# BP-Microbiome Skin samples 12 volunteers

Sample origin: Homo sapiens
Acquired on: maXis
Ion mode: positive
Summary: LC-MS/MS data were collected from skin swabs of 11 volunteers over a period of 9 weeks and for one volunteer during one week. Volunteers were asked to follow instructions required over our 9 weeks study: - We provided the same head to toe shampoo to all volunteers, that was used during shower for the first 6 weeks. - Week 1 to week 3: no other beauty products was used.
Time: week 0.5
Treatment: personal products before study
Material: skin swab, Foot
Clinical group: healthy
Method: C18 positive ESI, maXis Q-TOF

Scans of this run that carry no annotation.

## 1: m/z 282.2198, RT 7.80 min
94.067 14.1;
105.031 10.3;
195.118 13.7;
210.127 15.5;
210.150 15.0;
216.918 9.9;
217.194 9.2;
230.867 9.2;
256.100 13.2;
282.222 100.0

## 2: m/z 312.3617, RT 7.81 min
90.971 19.5;
99.113 20.9;
108.963 19.1;
151.013 17.3;
223.815 13.0;
244.847 12.3;
312.361 100.0

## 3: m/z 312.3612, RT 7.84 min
82.952 77.1;
140.067 64.3;
141.130 100.0;
163.915 92.9;
174.096 74.3;
175.958 52.8;
202.902 55.7;
239.233 60.0;
254.138 70.0;
267.944 60.0

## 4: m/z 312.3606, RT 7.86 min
107.081 10.0;
149.125 13.8;
153.128 12.4;
227.122 12.4;
269.101 12.4;
300.046 8.8;
312.358 100.0

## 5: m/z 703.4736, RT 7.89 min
225.218 6.6;
254.131 6.8;
277.219 8.8;
307.147 6.5;
335.222 19.8;
353.280 6.4;
383.230 6.2;
391.244 7.6;
700.512 13.8;
703.474 100.0

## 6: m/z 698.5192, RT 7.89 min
119.086 41.0;
133.081 37.4;
140.066 46.6;
151.108 73.1;
157.124 43.4;
277.214 58.3;
295.224 69.1;
296.229 43.4;
696.459 48.2;
698.517 100.0

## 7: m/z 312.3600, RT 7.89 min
115.077 9.8;
137.130 9.3;
139.137 12.4;
162.911 8.1;
168.043 8.5;
238.109 8.1;
247.238 11.7;
261.222 9.1;
310.339 8.3;
312.362 100.0

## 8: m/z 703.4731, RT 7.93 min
177.125 7.9;
243.862 9.2;
277.213 7.5;
300.818 9.1;
335.216 23.1;
391.239 16.4;
405.934 8.0;
477.487 7.5;
700.520 12.3;
703.474 100.0

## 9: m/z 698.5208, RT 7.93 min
100.077 39.9;
113.101 41.0;
121.104 61.2;
147.113 44.4;
201.148 38.8;
295.223 41.0;
369.281 41.0;
553.362 42.1;
696.522 42.7;
698.515 100.0

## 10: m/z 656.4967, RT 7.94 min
113.127 15.0;
205.131 18.6;
241.110 15.3;
347.759 16.9;
359.210 16.1;
371.227 16.7;
415.263 20.0;
467.345 17.5;
564.973 15.3;
656.492 100.0

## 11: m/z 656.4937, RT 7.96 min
89.070 58.5;
133.083 56.6;
185.151 60.4;
189.160 55.7;
200.947 55.7;
226.942 55.7;
261.180 53.8;
466.328 53.8;
601.870 56.6;
656.498 100.0

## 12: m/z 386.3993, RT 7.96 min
80.947 93.4;
91.057 65.8;
157.920 76.3;
251.007 60.5;
285.005 85.5;
285.129 77.7;
342.765 61.9;
369.394 68.4;
384.312 100.0;
384.326 77.7

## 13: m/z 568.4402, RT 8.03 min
139.108 41.2;
177.109 42.7;
179.073 41.9;
182.072 41.9;
182.961 41.2;
285.287 41.9;
291.190 43.4;
551.483 50.7;
566.632 44.1;
568.446 100.0

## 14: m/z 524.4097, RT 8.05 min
177.109 64.7;
198.231 51.7;
210.083 54.3;
211.091 65.5;
393.257 54.3;
479.400 56.0;
521.337 53.5;
522.347 75.9;
522.600 100.0;
524.414 96.6

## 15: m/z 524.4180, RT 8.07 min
95.057 64.4;
133.089 80.0;
191.076 73.3;
205.157 86.7;
206.897 64.4;
381.313 64.4;
507.431 66.7;
521.337 100.0;
522.593 90.0;
524.418 87.8

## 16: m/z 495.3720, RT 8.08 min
95.055 59.2;
161.134 69.1;
171.103 80.2;
180.063 54.3;
184.889 56.8;
210.900 55.6;
234.887 59.2;
366.903 77.8;
436.329 64.2;
495.373 100.0

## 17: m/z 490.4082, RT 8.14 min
87.974 29.6;
111.892 27.8;
123.047 33.8;
125.093 30.6;
313.275 49.5;
314.270 34.3;
331.280 53.7;
437.735 36.1;
455.372 100.0;
456.376 31.0

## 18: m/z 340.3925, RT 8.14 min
80.947 26.9;
82.941 17.5;
170.147 23.4;
176.116 19.8;
189.130 21.8;
218.229 25.3;
281.866 19.8;
307.171 21.8;
321.301 18.7;
340.389 100.0

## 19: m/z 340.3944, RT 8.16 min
82.943 66.2;
134.998 81.6;
140.069 100.0;
163.086 75.4;
170.215 60.0;
184.886 95.4;
202.062 78.5;
203.064 80.0;
216.921 76.9;
296.297 72.3

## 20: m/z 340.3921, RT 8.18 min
120.992 3.9;
162.913 3.2;
192.996 4.6;
196.904 3.5;
203.066 4.5;
217.082 3.9;
308.182 5.8;
337.061 3.1;
338.102 3.8;
340.393 100.0

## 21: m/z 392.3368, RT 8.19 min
150.030 34.9;
151.098 35.6;
168.032 34.9;
179.099 45.6;
180.915 36.9;
185.132 34.9;
187.992 46.3;
347.321 100.0;
375.318 70.5;
376.317 32.9

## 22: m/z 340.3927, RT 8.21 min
123.118 5.6;
139.113 4.9;
162.908 4.2;
193.021 4.3;
204.016 6.7;
241.214 4.3;
273.899 5.3;
299.811 6.2;
301.052 4.3;
340.394 100.0

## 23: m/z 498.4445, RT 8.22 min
117.088 47.4;
270.040 47.4;
298.340 48.9;
329.823 44.4;
347.773 42.1;
443.656 41.4;
467.840 43.6;
480.441 100.0;
481.441 47.4;
495.557 49.6

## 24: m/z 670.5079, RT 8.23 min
133.088 37.8;
141.057 23.4;
183.209 21.3;
205.100 21.7;
233.011 21.3;
244.181 23.4;
343.896 22.0;
364.774 23.0;
667.516 22.0;
670.514 100.0

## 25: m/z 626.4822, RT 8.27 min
117.086 20.1;
127.149 20.7;
141.163 20.7;
213.094 23.0;
228.908 22.4;
280.229 22.0;
350.864 23.0;
609.506 23.0;
623.485 23.7;
626.475 100.0

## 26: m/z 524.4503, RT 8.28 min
177.115 37.2;
250.943 41.6;
271.159 36.5;
369.806 37.2;
387.738 39.4;
507.419 46.0;
507.435 49.6;
507.443 96.3;
508.423 35.8;
522.602 100.0

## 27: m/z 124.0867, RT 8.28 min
123.092 25.3;
124.086 100.0

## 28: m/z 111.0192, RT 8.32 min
96.981 44.3;
97.009 72.2;
100.014 81.0;
106.014 91.2;
107.017 100.0;
109.015 70.9

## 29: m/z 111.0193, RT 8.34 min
88.007 57.4;
97.011 96.3;
100.010 87.0;
106.016 100.0

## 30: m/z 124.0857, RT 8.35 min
97.951 6.4;
124.086 100.0
